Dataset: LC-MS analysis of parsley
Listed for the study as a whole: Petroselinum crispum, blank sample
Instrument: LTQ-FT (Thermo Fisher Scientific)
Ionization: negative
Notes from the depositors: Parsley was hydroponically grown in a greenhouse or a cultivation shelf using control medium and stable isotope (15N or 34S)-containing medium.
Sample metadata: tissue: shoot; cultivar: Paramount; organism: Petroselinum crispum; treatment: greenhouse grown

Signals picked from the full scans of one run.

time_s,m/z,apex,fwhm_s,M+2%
3230,253.0508,4.1e4,18,-
3230,917.2470,3.0e4,23,-
3230,583.1662,2.1e4,37,-
3230,903.2861,2.0e4,23,-
3230,539.1792,1.9e4,23,-
3230,650.0206,1.5e4,33,-
3234,649.3043,2.5e4,23,-
3234,505.1709,1.8e4,23,-
3234,743.3500,1.3e4,19,-
3239,969.2270,1.1e5,35,18
3239,1041.4174,5.0e4,35,-
3244,631.1681,6.7e4,35,-
3244,573.2548,6.6e4,20,-
3244,685.3789,6.3e4,20,-
3244,662.2750,4.9e4,20,-
3244,997.2998,3.0e4,28,-
3244,229.0872,2.9e4,20,-
3244,743.2194,2.4e4,26,-
3244,991.3471,1.7e4,20,-
3244,535.3121,1.3e4,30,-
3249,815.2771,1.5e5,17,15
3249,537.1612,1.1e5,17,-
3249,471.1297,6.2e4,35,-
3249,481.2299,5.0e4,22,-
3249,1299.2837,4.6e4,40,-
3249,607.1560,3.4e4,27,-
3249,981.3362,2.4e4,48,-
3249,361.1862,1.5e4,22,-
3249,1003.3428,1.4e4,35,-
3254,863.3342,1.1e5,22,-
3254,803.2006,8.7e4,22,-
3254,995.4127,6.2e4,35,-
3254,921.3162,3.5e4,40,-
3254,1042.4179,2.6e4,36,-
3254,759.2166,1.9e4,27,-
3254,967.3233,1.4e4,62,-
3254,943.2613,1.1e4,45,-
3261,739.3392,8.7e4,35,-
3261,795.1766,8.5e4,22,-
3261,573.1251,6.5e4,25,-
